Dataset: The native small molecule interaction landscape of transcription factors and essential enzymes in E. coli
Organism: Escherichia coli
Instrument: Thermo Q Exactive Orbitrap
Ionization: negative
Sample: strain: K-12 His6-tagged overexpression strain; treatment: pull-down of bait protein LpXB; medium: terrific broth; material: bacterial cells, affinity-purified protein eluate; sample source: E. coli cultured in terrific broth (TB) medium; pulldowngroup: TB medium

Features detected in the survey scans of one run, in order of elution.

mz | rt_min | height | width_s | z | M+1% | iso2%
171.029 | 0.93 | 1.2e5 | 5 | - | - | -
215.056 | 0.93 | 1.2e5 | 5 | - | - | -
204.062 | 0.93 | 1.2e5 | 5 | - | - | -
160.060 | 0.93 | 1.2e5 | 7 | - | - | -
170.045 | 0.93 | 1.1e5 | 5 | - | - | -
169.050 | 0.93 | 1.1e5 | 6 | - | - | -
230.103 | 0.93 | 1.1e5 | 5 | - | - | -
178.906 | 0.93 | 1.1e5 | 5 | - | - | -
361.150 | 0.93 | 9.7e4 | 5 | - | - | -
245.066 | 0.93 | 9.1e4 | 5 | - | - | -
259.082 | 0.93 | 8.9e4 | 6 | - | - | -
341.145 | 0.93 | 8.9e4 | 5 | - | - | -
199.060 | 0.93 | 8.8e4 | 6 | - | - | -
247.082 | 0.93 | 8.6e4 | 5 | - | - | -
229.071 | 0.93 | 8.5e4 | 6 | - | - | -
181.013 | 0.93 | 8.4e4 | 4 | - | - | -
183.065 | 0.93 | 7.8e4 | 6 | - | - | -
227.056 | 0.93 | 7.6e4 | 4 | - | - | -
355.161 | 0.93 | 6.1e4 | 5 | - | - | -
295.140 | 0.95 | 1.2e5 | 8 | - | - | -
213.076 | 0.95 | 1.1e5 | 6 | - | - | -
293.124 | 0.95 | 1.1e5 | 5 | - | - | -
167.034 | 0.95 | 1.0e5 | 6 | - | - | -
217.107 | 0.95 | 1.0e5 | 6 | - | - | -
139.002 | 0.95 | 9.7e4 | 5 | - | - | -
209.045 | 0.95 | 9.1e4 | 5 | - | - | -
257.103 | 0.95 | 8.9e4 | 5 | - | - | -
369.176 | 0.95 | 8.3e4 | 6 | - | - | -
246.073 | 0.95 | 7.8e4 | 5 | - | - | -
116.906 | 0.97 | 1.3e5 | 8 | - | - | -
136.961 | 0.97 | 1.2e5 | 7 | - | - | -
243.123 | 0.97 | 1.0e5 | 7 | - | - | -
289.129 | 0.97 | 8.1e4 | 5 | - | - | -
135.944 | 0.99 | 1.3e5 | 12 | - | - | -
329.907 | 1.01 | 1.3e5 | 14 | - | - | -
246.981 | 1.01 | 1.2e5 | 5 | - | - | -
221.102 | 1.05 | 1.3e5 | 36 | - | - | -
601.841 | 1.05 | 1.3e5 | 6 | - | - | -
917.698 | 1.07 | 1.3e5 | 12 | - | - | -
966.671 | 1.07 | 1.3e5 | 14 | - | - | -
535.871 | 1.07 | 1.3e5 | 6 | - | - | -
501.844 | 1.07 | 1.1e5 | 9 | - | - | -
124.982 | 1.09 | 1.4e5 | 19 | - | - | -
239.128 | 1.09 | 1.3e5 | 21 | - | - | -
337.920 | 1.09 | 1.3e5 | 10 | - | - | -
833.743 | 1.09 | 1.3e5 | 9 | - | - | -
1032.647 | 1.11 | 1.4e5 | 7 | - | - | -
1215.595 | 1.11 | 1.3e5 | 10 | - | - | -
838.235 | 1.11 | 1.3e5 | 7 | - | - | -
1002.001 | 1.11 | 1.3e5 | 10 | - | - | -
647.292 | 1.11 | 1.3e5 | 8 | - | - | -
576.836 | 1.11 | 1.2e5 | 7 | - | - | -
302.931 | 1.11 | 1.2e5 | 8 | - | - | -
1090.137 | 1.13 | 1.3e5 | 9 | 2 | 117 | -
388.887 | 1.13 | 1.3e5 | 7 | - | - | -
270.920 | 1.17 | 1.3e5 | 17 | - | - | -
135.065 | 1.17 | 1.1e5 | 45 | - | - | -
196.966 | 1.17 | 1.0e5 | 8 | - | - | -
335.397 | 1.19 | 1.3e5 | 13 | - | - | -
147.065 | 1.19 | 9.6e4 | 30 | - | - | -
376.884 | 1.19 | 9.4e4 | 11 | - | - | -
133.049 | 1.19 | 9.4e4 | 36 | - | - | -
500.815 | 1.19 | 6.9e4 | 8 | - | - | -
399.883 | 1.21 | 1.0e5 | 12 | - | - | -
119.034 | 1.21 | 7.7e4 | 37 | - | - | -
489.852 | 1.23 | 7.1e4 | 8 | - | - | -
166.039 | 1.23 | 5.7e4 | 14 | - | - | -
330.880 | 1.25 | 1.0e5 | 23 | - | - | -
127.896 | 1.25 | 7.5e4 | 29 | - | - | -
373.884 | 1.27 | 1.1e5 | 12 | - | - | -
295.405 | 1.27 | 1.1e5 | 8 | - | - | -
309.950 | 1.27 | 6.3e4 | 11 | - | - | -
481.856 | 1.27 | 5.2e4 | 8 | - | - | -
390.831 | 1.29 | 7.1e4 | 32 | - | - | -
248.894 | 1.29 | 6.8e4 | 12 | - | - | -
456.802 | 1.29 | 6.3e4 | 11 | - | - | -
293.920 | 1.31 | 1.3e5 | 15 | - | - | -
237.931 | 1.31 | 1.2e5 | 15 | - | - | -
398.866 | 1.31 | 5.2e4 | 6 | - | - | -
305.919 | 1.31 | 5.2e4 | 8 | - | - | -
185.970 | 1.33 | 5.0e4 | 17 | - | - | -
123.007 | 1.33 | 4.0e4 | 355 | - | - | -
187.954 | 1.35 | 1.3e5 | 23 | - | - | -
284.867 | 1.35 | 9.9e4 | 39 | - | - | -
218.985 | 1.35 | 4.1e4 | 41 | - | - | -
199.954 | 1.36 | 7.5e4 | 17 | - | - | -
179.091 | 1.36 | 4.4e4 | 30 | - | - | -
173.117 | 1.36 | 4.3e4 | 358 | - | - | -
154.086 | 1.36 | 3.9e4 | 27 | - | - | -
218.895 | 1.38 | 3.4e4 | 31 | - | - | -
206.897 | 1.38 | 2.9e4 | 34 | - | - | -
244.874 | 1.41 | 1.1e5 | 46 | - | - | -
350.839 | 1.41 | 5.7e4 | 24 | - | - | -
116.070 | 1.41 | 5.0e4 | 66 | - | - | -
147.019 | 1.45 | 6.8e4 | 421 | - | - | -
110.023 | 1.45 | 2.1e4 | 6 | - | - | -
118.941 | 1.47 | 2.3e4 | 53 | - | - | -
247.082 | 1.49 | 2.8e4 | 19 | - | - | -
228.087 | 1.49 | 2.4e4 | 10 | - | - | -
242.066 | 1.51 | 2.1e4 | 8 | - | - | -
259.118 | 1.53 | 4.3e4 | 26 | - | - | -
135.944 | 1.53 | 3.0e4 | 14 | - | - | -
259.082 | 1.53 | 2.2e4 | 13 | - | - | -
145.013 | 1.53 | 2.1e4 | 11 | - | - | -
158.933 | 1.53 | 2.1e4 | 24 | - | - | -
273.098 | 1.53 | 2.0e4 | 13 | - | - | -
235.118 | 1.53 | 1.9e4 | 18 | - | - | -
245.102 | 1.55 | 5.1e4 | 17 | - | - | -
217.071 | 1.55 | 3.7e4 | 24 | - | - | -
214.832 | 1.55 | 3.7e4 | 14 | - | - | -
261.134 | 1.55 | 3.7e4 | 13 | - | - | -
212.834 | 1.55 | 3.3e4 | 11 | - | - | -
114.935 | 1.55 | 2.0e4 | 10 | - | - | -
125.899 | 1.57 | 1.2e5 | 24 | - | - | -
289.129 | 1.57 | 4.5e4 | 23 | - | - | -
305.124 | 1.57 | 1.9e4 | 6 | - | - | -
277.129 | 1.59 | 9.4e4 | 16 | - | - | -
229.071 | 1.59 | 2.5e4 | 24 | - | - | -
287.113 | 1.59 | 2.3e4 | 9 | - | - | -
169.848 | 1.59 | 2.1e4 | 5 | - | - | -
171.029 | 1.59 | 1.9e4 | 6 | - | - | -
198.040 | 1.61 | 6.3e4 | 21 | - | - | -
152.034 | 1.61 | 4.9e4 | 36 | - | - | -
126.091 | 1.61 | 4.7e4 | 18 | - | - | -
168.029 | 1.61 | 3.2e4 | 14 | - | - | -
228.123 | 1.61 | 2.5e4 | 8 | - | - | -
174.949 | 1.61 | 1.9e4 | 72 | - | - | -
248.973 | 1.63 | 3.1e4 | 29 | - | - | -
155.946 | 1.63 | 2.5e4 | 9 | - | - | -
146.992 | 1.63 | 1.8e4 | 14 | - | - | -
125.899 | 1.68 | 7.1e4 | 10 | - | - | -
190.980 | 1.68 | 2.2e4 | 188 | - | - | -
984.678 | 1.68 | 2.0e4 | 9 | - | - | -
234.932 | 1.68 | 1.5e4 | 27 | - | - | -
156.920 | 1.70 | 6.9e4 | 57 | - | - | -
195.138 | 1.74 | 2.0e4 | 133 | - | - | -
180.988 | 1.74 | 2.0e4 | 109 | - | - | -
932.699 | 1.74 | 1.9e4 | 9 | - | - | -
214.942 | 1.74 | 1.9e4 | 43 | - | - | -
170.995 | 1.74 | 1.8e4 | 23 | - | - | -
608.789 | 1.76 | 1.8e4 | 15 | - | - | -
191.957 | 1.76 | 1.8e4 | 10 | - | - | -
820.717 | 1.76 | 1.6e4 | 15 | - | - | -
207.102 | 1.78 | 1.8e4 | 10 | - | - | -
189.127 | 1.78 | 1.5e4 | 11 | - | - | -
233.190 | 1.84 | 2.4e4 | 41 | - | - | -
257.239 | 1.87 | 1.8e4 | 215 | - | - | -
214.908 | 1.89 | 3.3e4 | 81 | - | - | -
109.028 | 1.89 | 1.9e4 | 173 | - | - | -
118.028 | 1.89 | 1.9e4 | 247 | - | - | -
189.040 | 1.89 | 1.7e4 | 15 | - | - | -
281.878 | 1.95 | 2.6e4 | 96 | - | - | -
726.747 | 1.95 | 2.5e4 | 24 | - | - | -
693.762 | 1.95 | 2.2e4 | 19 | - | - | -
567.801 | 1.95 | 1.9e4 | 12 | - | - | -
321.870 | 1.95 | 1.5e4 | 72 | - | - | -
178.933 | 1.97 | 9.7e4 | 36 | - | - | -
284.898 | 1.97 | 2.8e4 | 33 | - | - | -
620.782 | 1.97 | 2.7e4 | 23 | - | - | -
306.859 | 1.97 | 2.2e4 | 92 | - | - | -
355.872 | 1.97 | 1.4e4 | 14 | - | - | -
350.870 | 1.99 | 7.9e4 | 42 | - | - | -
673.765 | 1.99 | 2.2e4 | 24 | - | - | -
746.744 | 1.99 | 1.9e4 | 13 | - | - | -
239.871 | 1.99 | 1.5e4 | 9 | - | - | -
840.698 | 2.02 | 3.2e4 | 26 | - | - | -
408.854 | 2.02 | 3.2e4 | 33 | - | - | -
946.662 | 2.02 | 2.6e4 | 15 | - | - | -
562.798 | 2.04 | 3.2e4 | 46 | - | - | -
280.880 | 2.04 | 2.9e4 | 97 | - | - | -
734.734 | 2.04 | 2.5e4 | 35 | - | - | -
375.869 | 2.04 | 2.2e4 | 19 | - | - | -
125.899 | 2.04 | 2.0e4 | 10 | - | - | -
186.084 | 2.04 | 1.6e4 | 88 | - | - | -
416.841 | 2.06 | 7.5e4 | 40 | - | - | -
138.940 | 2.06 | 4.7e4 | 37 | - | - | -
640.779 | 2.06 | 2.8e4 | 26 | - | - | -
206.928 | 2.06 | 1.9e4 | 37 | - | - | -
281.160 | 2.06 | 1.4e4 | 23 | - | - | -
142.899 | 2.06 | 1.2e4 | 15 | - | - | -
204.912 | 2.08 | 1.1e5 | 35 | - | - | -
310.877 | 2.08 | 8.0e4 | 37 | - | - | -
522.806 | 2.08 | 3.9e4 | 51 | - | - | -
456.834 | 2.08 | 3.8e4 | 47 | - | - | -
182.930 | 2.08 | 3.4e4 | 35 | - | - | -
156.951 | 2.08 | 1.7e4 | 32 | - | - | -
240.887 | 2.10 | 3.7e4 | 87 | - | - | -
200.941 | 2.10 | 2.6e4 | 31 | - | - | -
272.900 | 2.10 | 1.8e4 | 26 | - | - | -
312.893 | 2.10 | 1.5e4 | 30 | - | - | -
281.139 | 2.10 | 1.5e4 | 18 | - | - | -
378.865 | 2.10 | 1.4e4 | 31 | - | - | -
148.039 | 2.12 | 1.1e4 | 13 | - | - | -
628.770 | 2.14 | 3.7e4 | 40 | - | - | -
149.080 | 2.14 | 1.4e4 | 46 | - | - | -
285.134 | 2.14 | 1.4e4 | 18 | - | - | -
116.958 | 2.17 | 4.7e4 | 45 | - | - | -
162.076 | 2.17 | 2.7e4 | 311 | - | - | -
668.762 | 2.17 | 1.5e4 | 40 | - | - | -
283.118 | 2.17 | 1.5e4 | 13 | - | - | -
